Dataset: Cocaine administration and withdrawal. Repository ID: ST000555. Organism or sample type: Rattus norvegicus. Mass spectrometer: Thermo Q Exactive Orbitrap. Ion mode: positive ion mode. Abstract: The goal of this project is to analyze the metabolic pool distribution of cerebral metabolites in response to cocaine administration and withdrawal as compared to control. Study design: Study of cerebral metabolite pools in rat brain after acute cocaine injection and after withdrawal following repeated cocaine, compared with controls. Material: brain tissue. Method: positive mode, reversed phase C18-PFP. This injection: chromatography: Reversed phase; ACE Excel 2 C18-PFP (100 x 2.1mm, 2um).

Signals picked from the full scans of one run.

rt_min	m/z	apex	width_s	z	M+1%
4.56	772.7	3.2e4	1	-	-
4.56	315.1	3.1e4	4	-	-
4.56	566.9	3.1e4	2	1	31
4.56	332.0	3.0e4	2	-	-
4.57	890.5	4.7e4	2	1	34
4.57	261.1	4.4e4	2	-	-
4.57	584.3	4.2e4	3	-	-
4.57	902.4	3.5e4	3	-	-
4.57	585.4	3.0e4	3	-	-
4.58	192.2	1.3e5	2	-	-
4.58	595.1	7.1e4	1	1	60
4.58	909.1	6.7e4	4	1	33
4.58	895.5	6.4e4	2	-	-
4.58	577.9	3.9e4	2	-	-
4.58	821.9	3.9e4	3	-	-
4.58	580.0	3.5e4	3	-	-
4.58	115.2	3.2e4	69	-	-
4.58	144.3	3.0e4	6	-	-
4.58	593.1	3.4e4	3	1	50
4.58	898.7	3.1e4	3	-	-
4.59	168.4	4.3e4	16	-	-
4.59	843.9	3.3e4	3	-	-
4.60	992.7	4.4e4	4	-	-
4.61	216.7	3.3e4	2	-	-
4.62	626.3	3.6e4	2	-	-
4.63	195.2	8.0e4	3	-	-
4.63	630.8	3.9e4	2	-	-
4.63	213.1	3.6e4	3	-	-
4.63	907.1	3.1e4	3	-	-
4.63	318.3	3.0e4	4	-	-
4.64	223.0	1.1e5	2	-	-
4.64	245.1	4.2e4	2	-	-
4.64	208.0	3.3e4	6	-	-
4.64	661.2	3.4e4	1	-	-
4.65	95.3	1.3e5	5	-	-
4.66	535.8	3.6e4	3	-	-
4.67	545.3	3.7e4	2	-	-
4.68	94.4	3.9e4	10	-	-
4.68	690.8	3.3e4	1	-	-
4.68	559.6	4.7e4	1	-	-
4.69	576.9	3.8e4	2	-	-
4.69	578.5	3.6e4	2	1	57
4.69	575.1	3.1e4	2	-	-
4.70	587.2	4.4e4	3	-	-
4.71	585.6	6.6e4	2	-	-
4.71	601.1	3.5e4	3	-	-
4.71	603.1	7.1e4	2	1	35
4.71	611.7	5.3e4	2	-	-
4.71	601.8	3.0e4	2	-	-
4.72	270.2	4.6e4	3	-	-
4.72	612.8	4.2e4	4	-	-
4.72	503.0	3.7e4	4	-	-
4.73	610.4	4.6e4	1	-	-
4.73	510.3	4.6e4	1	-	-
4.73	630.4	3.9e4	2	-	-
4.73	513.1	3.7e4	2	-	-
4.74	527.6	4.3e4	4	1	37
4.74	260.0	3.4e4	1	-	-
4.74	535.4	3.2e4	3	-	-
4.74	631.2	4.0e4	2	-	-
4.74	171.2	3.2e4	7	-	-
4.75	95.1	8.1e4	3	-	-
4.75	647.3	3.9e4	3	-	-
4.75	542.1	3.8e4	3	-	-
4.75	244.2	3.0e4	2	-	-
4.76	931.2	1.0e5	3	-	-
4.76	195.1	5.9e4	11	-	-
4.77	396.1	1.2e5	2	1	23
4.77	395.4	7.3e4	2	-	-
4.77	401.5	6.7e4	2	-	-
4.77	200.9	5.2e4	14	-	-
4.77	379.1	5.1e4	2	1	13
4.77	547.0	4.3e4	2	-	-
4.77	576.3	3.2e4	3	-	-
4.78	865.7	3.0e4	4	-	-
4.79	228.3	5.4e4	3	-	-
4.79	867.4	3.2e4	4	-	-
4.80	835.7	6.6e4	3	-	-
4.80	972.4	5.0e4	3	-	-
4.80	244.3	4.5e4	2	-	-
4.81	960.3	7.3e4	3	-	-
4.81	986.7	6.1e4	5	-	-
4.81	982.7	4.5e4	2	-	-
4.81	217.0	4.3e4	9	-	-
4.83	908.9	1.1e5	4	-	-
4.83	963.6	1.0e5	2	-	-
4.83	939.8	1.0e5	4	-	-
4.84	914.6	1.4e5	2	-	-
4.84	951.6	1.3e5	3	-	-
4.84	969.6	1.3e5	3	-	-
4.84	981.4	1.1e5	3	-	-
4.84	880.8	1.1e5	6	-	-
4.84	813.8	1.0e5	3	-	-
4.84	960.8	9.8e4	4	1	74
4.84	919.2	9.6e4	4	1	83
4.84	985.3	9.4e4	3	-	-
4.84	890.0	9.3e4	5	-	-
4.84	817.9	7.9e4	5	-	-
4.84	923.6	7.4e4	2	-	-
4.84	926.4	6.8e4	3	-	-
4.84	882.3	6.6e4	4	-	-
4.84	870.1	6.4e4	4	-	-
4.84	873.3	5.9e4	3	-	-
4.84	974.2	3.4e4	3	-	-
4.85	935.6	1.5e5	3	-	-
4.85	933.9	1.3e5	3	-	-
4.85	970.4	1.3e5	4	1	58
4.85	896.8	1.3e5	3	-	-
4.85	942.2	9.9e4	3	-	-
4.85	881.8	9.9e4	4	-	-
4.85	913.2	9.2e4	5	-	-
4.85	978.8	8.1e4	5	-	-
4.85	995.4	6.6e4	4	1	90
4.85	859.2	5.5e4	3	-	-
4.85	954.3	4.7e4	3	-	-
4.86	988.7	1.3e5	3	-	-
4.86	946.5	9.8e4	2	-	-
4.86	938.7	6.5e4	3	-	-
4.86	870.7	5.9e4	4	-	-
4.86	903.6	5.8e4	3	-	-
4.86	972.8	9.3e4	1	-	-
4.86	885.0	6.2e4	6	-	-
4.86	856.0	4.3e4	3	-	-
4.86	850.2	4.0e4	6	-	-
4.86	219.1	3.2e4	3	-	-
4.86	812.6	3.0e4	3	-	-
4.87	803.5	1.4e5	2	-	-
4.87	878.7	1.3e5	2	-	-
4.87	781.9	7.3e4	3	-	-
4.87	744.9	6.0e4	2	-	-
4.87	774.1	3.7e4	3	-	-
4.87	720.9	3.2e4	3	-	-
4.87	204.5	3.1e4	2	-	-
4.88	760.0	1.0e5	1	-	-
4.88	782.8	7.8e4	1	1	37
4.88	952.1	7.6e4	3	-	-
4.88	822.7	6.7e4	3	-	-
4.88	902.9	6.3e4	2	-	-
4.88	828.5	5.4e4	2	-	-
4.88	829.9	4.9e4	3	-	-
4.88	703.1	4.5e4	2	-	-
4.88	498.0	4.5e4	3	1	13
4.89	986.9	5.3e4	2	-	-
4.89	940.6	5.2e4	3	-	-
4.89	206.2	3.9e4	5	-	-
4.89	874.8	3.9e4	4	-	-
4.89	864.9	3.8e4	5	-	-
4.89	799.8	3.3e4	2	-	-
4.89	186.2	1.2e5	5	-	-
4.89	958.4	5.7e4	6	-	-
4.89	943.5	5.1e4	2	-	-
4.89	737.0	3.7e4	5	-	-
4.89	172.2	3.5e4	3	-	-
4.89	909.9	3.3e4	3	-	-
4.90	964.5	1.0e5	4	-	-
4.90	806.4	5.5e4	4	-	-
4.90	827.5	5.2e4	4	-	-
4.90	910.8	5.0e4	2	1	88
4.90	994.3	4.5e4	2	-	-
4.90	846.9	3.5e4	1	-	-
4.91	165.0	7.5e4	15	-	-
4.91	854.4	7.5e4	5	-	-
4.91	978.2	6.5e4	3	-	-
4.91	939.2	4.0e4	2	-	-
4.91	770.4	3.7e4	4	-	-
4.91	86.5	3.6e4	9	-	-
4.92	95.6	1.4e5	8	-	-
4.92	860.1	4.0e4	3	1	86
4.92	874.3	4.0e4	6	-	-
4.92	841.2	3.7e4	2	-	-
4.93	376.1	6.8e4	3	-	-
4.93	263.1	5.8e4	9	-	-
4.93	377.0	5.1e4	3	-	-
4.93	912.6	4.7e4	3	-	-
4.93	970.9	4.2e4	3	-	-
4.93	365.1	4.2e4	2	-	-
4.93	176.9	3.9e4	2	-	-
4.93	968.6	3.8e4	2	-	-
4.93	408.4	3.7e4	3	-	-
4.93	277.0	3.5e4	3	-	-
4.93	409.2	3.0e4	3	-	-
4.94	374.6	1.4e5	2	1	25
4.94	253.1	9.2e4	2	1	17
4.94	265.1	5.5e4	3	-	-
4.94	979.3	4.4e4	4	-	-
4.94	270.1	4.3e4	2	-	-
4.94	404.5	4.3e4	2	-	-
4.94	292.3	4.1e4	3	-	-
4.94	296.3	3.8e4	3	-	-
4.94	262.1	3.7e4	5	-	-
4.94	863.6	3.5e4	3	-	-
4.94	113.2	3.1e4	9	-	-
4.94	406.2	3.0e4	4	-	-
4.95	986.0	4.5e4	2	-	-
4.95	920.2	4.1e4	4	-	-
4.95	772.6	3.4e4	5	-	-
4.95	903.5	3.0e4	4	-	-
4.96	803.4	7.0e4	3	-	-
4.96	955.8	4.3e4	4	-	-
4.96	164.5	7.9e4	4	-	-
4.97	505.4	5.6e4	4	1	36
4.98	294.0	5.5e4	4	-	-
4.99	179.2	8.8e4	2	-	-
4.99	467.5	9.2e4	2	-	-
4.99	451.2	8.2e4	2	1	23
4.99	915.6	3.4e4	2	-	-
5.00	971.2	6.7e4	3	-	-
5.00	498.1	5.2e4	2	1	45
5.00	343.4	3.1e4	2	-	-
5.00	956.5	3.0e4	4	-	-
5.01	250.1	3.4e4	2	-	-
5.02	194.3	3.3e4	3	-	-
5.02	195.9	1.0e5	18	-	-
5.02	384.0	5.7e4	2	-	-
5.02	269.1	4.5e4	3	-	-
5.03	326.5	1.0e5	2	-	-
5.03	187.0	5.5e4	18	-	-
5.03	263.9	4.6e4	2	-	-
5.03	232.1	4.4e4	3	-	-
5.03	215.2	3.2e4	6	-	-
5.03	168.3	3.2e4	9	-	-
5.04	300.2	9.1e4	2	1	21
5.04	258.0	8.0e4	2	-	-
5.04	299.4	5.7e4	3	-	-
5.04	241.1	5.3e4	2	-	-
5.04	331.9	4.0e4	3	-	-
5.04	223.2	3.9e4	17	-	-
5.05	195.1	1.3e5	2	-	-
5.06	248.1	5.7e4	2	-	-
5.06	231.1	3.8e4	3	-	-
5.07	233.9	1.4e5	2	-	-
5.07	239.2	8.5e4	3	-	-
5.07	271.2	5.7e4	2	-	-
5.07	563.4	4.8e4	3	1	39
5.07	295.1	4.5e4	5	-	-
5.07	558.3	4.1e4	2	1	54
5.07	216.2	3.8e4	16	-	-
5.07	528.3	3.3e4	2	-	-
5.07	217.0	1.5e5	2	1	18
5.07	233.2	4.8e4	8	-	-
5.07	533.5	3.6e4	2	-	-
5.08	389.3	7.8e4	2	1	30
5.08	334.1	7.7e4	2	-	-
5.08	391.2	5.7e4	3	-	-
5.08	339.3	5.2e4	2	-	-
5.09	525.4	5.8e4	3	1	47
5.09	310.4	5.1e4	2	-	-
5.09	373.3	3.5e4	3	-	-
5.09	368.5	3.3e4	2	-	-
5.09	357.2	3.1e4	4	-	-
5.09	620.7	3.0e4	7	-	-
5.10	284.1	1.1e5	2	-	-
5.10	519.8	8.6e4	3	1	31
5.10	267.2	6.6e4	2	-	-
5.10	400.4	1.1e5	2	1	31
5.10	539.4	4.3e4	3	-	-
5.10	454.1	4.2e4	2	1	37
5.11	196.8	1.4e5	18	-	-
5.11	426.4	1.1e5	1	1	37
5.11	545.4	1.1e5	2	-	-
5.11	262.0	8.9e4	2	-	-
5.11	341.3	7.2e4	3	-	-
5.11	523.1	5.5e4	2	1	44
5.11	245.2	5.4e4	4	-	-
5.11	164.3	4.9e4	10	-	-
5.12	570.1	1.1e5	2	1	34
5.12	347.1	8.5e4	1	-	-
5.12	202.0	4.0e4	17	-	-
5.13	278.0	1.1e5	3	-	-
5.13	279.1	5.0e4	3	-	-
5.13	296.1	4.6e4	2	-	-
5.13	612.0	3.4e4	3	-	-
5.13	417.3	3.2e4	3	-	-
5.13	229.2	1.4e5	2	-	-
5.13	283.3	1.3e5	2	-	-
5.13	228.3	4.4e4	2	-	-
5.13	329.3	3.0e4	12	-	-
5.14	244.1	9.1e4	3	-	-
5.14	277.2	6.9e4	2	-	-
5.14	251.2	5.3e4	4	-	-
5.14	621.5	5.0e4	2	-	-
5.14	220.1	3.3e4	10	-	-
5.15	243.1	6.7e4	3	-	-
5.15	259.3	5.9e4	2	-	-
5.15	429.5	3.3e4	3	-	-
5.15	276.1	3.2e4	4	-	-
5.16	359.4	1.2e5	2	-	-
5.16	265.2	7.2e4	2	-	-
5.16	225.1	6.8e4	2	-	-
5.16	327.2	4.2e4	7	-	-
5.16	344.1	4.2e4	3	-	-
5.16	236.2	4.1e4	4	-	-
5.16	164.9	1.3e5	25	-	-
5.16	647.2	8.9e4	2	-	-
5.16	646.3	3.9e4	3	-	-
5.16	345.4	3.7e4	3	-	-
5.16	575.4	3.7e4	3	-	-
5.16	376.2	3.3e4	7	-	-
5.16	349.2	3.2e4	6	-	-
5.17	200.9	1.2e5	11	-	-
5.17	95.3	6.9e4	5	-	-
5.17	103.2	5.2e4	15	-	-
5.17	384.0	3.7e4	7	-	-
5.17	668.7	3.3e4	4	-	-
5.17	598.4	3.3e4	2	-	-
5.17	240.2	3.0e4	4	-	-
5.18	466.2	5.1e4	3	1	49
5.18	200.1	4.9e4	7	-	-
5.18	320.1	4.9e4	3	-	-
5.18	268.4	3.3e4	10	-	-
5.18	331.4	8.8e4	2	-	-
5.18	297.2	7.4e4	2	-	-
5.18	650.8	5.4e4	3	-	-
5.18	294.1	4.4e4	3	-	-
5.18	465.9	3.3e4	5	-	-
5.19	235.2	9.0e4	2	-	-
5.19	611.5	7.2e4	3	-	-
5.20	642.3	1.1e5	2	-	-
5.20	105.0	7.6e4	15	1	14
5.20	185.2	7.3e4	18	-	-
5.20	534.0	5.3e4	3	-	-
5.20	456.5	5.0e4	2	-	-
5.20	160.3	4.9e4	18	-	-
5.20	679.5	4.2e4	4	1	54
5.20	119.1	3.7e4	11	-	-
5.20	617.4	3.6e4	4	-	-
5.20	204.2	3.4e4	14	-	-
5.20	431.2	3.2e4	5	-	-
5.20	674.3	3.2e4	3	-	-
5.21	249.2	4.1e4	4	-	-
5.21	164.3	3.9e4	4	-	-
5.21	231.2	3.5e4	7	-	-
5.21	539.4	3.0e4	3	-	-
5.21	281.2	7.4e4	2	-	-
5.21	298.1	6.7e4	2	-	-
5.21	191.2	3.9e4	10	-	-
5.21	303.1	3.0e4	6	-	-
5.22	167.1	7.3e4	10	-	-
5.22	219.2	3.0e4	7	-	-
5.23	180.2	9.1e4	17	-	-
5.23	360.1	6.6e4	2	-	-
5.23	365.3	4.5e4	2	1	41
5.23	423.2	4.1e4	5	-	-
5.23	282.2	4.1e4	7	-	-
5.23	166.1	3.7e4	18	-	-
5.23	230.1	3.6e4	4	-	-
5.23	595.5	3.2e4	2	-	-
5.24	284.1	1.4e5	2	1	27
5.24	314.1	8.6e4	3	-	-
5.24	283.3	6.5e4	2	-	-
5.24	319.2	5.6e4	2	-	-
5.24	269.0	4.3e4	4	-	-
5.24	315.2	3.8e4	3	-	-
5.24	270.2	3.7e4	2	-	-
5.24	268.1	6.9e4	2	-	-
5.25	451.1	5.2e4	2	-	-
5.25	422.0	3.7e4	3	-	-
5.25	441.2	3.0e4	3	-	-
5.26	289.0	1.4e5	2	-	-
5.26	335.2	1.4e5	2	1	25
5.26	313.0	1.2e5	2	-	-
5.26	461.3	1.2e5	2	1	18
5.26	463.2	8.6e4	2	-	-
5.26	445.4	6.6e4	2	-	-
5.26	388.1	5.3e4	2	-	-
5.26	392.3	4.6e4	2	-	-
5.26	429.4	3.5e4	3	-	-
5.26	450.2	3.4e4	4	-	-
5.26	390.0	3.3e4	2	-	-
5.26	425.3	3.3e4	2	-	-
5.26	492.0	3.2e4	3	-	-
5.26	420.1	6.8e4	2	-	-
5.26	200.3	5.4e4	4	-	-
5.26	278.4	5.0e4	4	-	-
5.26	421.1	3.5e4	2	-	-
5.26	373.4	3.0e4	2	-	-
5.27	339.3	1.1e5	2	-	-
5.27	271.3	6.6e4	2	-	-
5.27	645.8	3.4e4	5	-	-
5.28	338.0	6.1e4	2	-	-
5.28	255.1	5.3e4	5	-	-
5.28	295.9	4.9e4	2	-	-
5.28	274.2	4.5e4	7	-	-
5.28	299.3	4.0e4	4	-	-
5.28	333.4	3.5e4	2	-	-
5.28	294.1	3.2e4	2	-	-
5.28	538.3	3.8e4	2	-	-
5.29	399.1	7.0e4	2	-	-
5.29	795.6	4.2e4	2	-	-
5.29	164.3	3.2e4	6	-	-
5.30	96.1	1.4e5	8	-	-
5.30	619.5	4.8e4	4	1	58
5.30	88.2	3.9e4	17	-	-
5.30	358.2	3.8e4	5	-	-
5.31	185.2	5.8e4	7	-	-
5.31	522.7	5.8e4	3	-	-
5.31	664.5	3.4e4	2	-	-
5.31	234.1	3.3e4	6	-	-
5.31	340.2	7.6e4	2	1	32
5.31	345.3	7.3e4	2	-	-
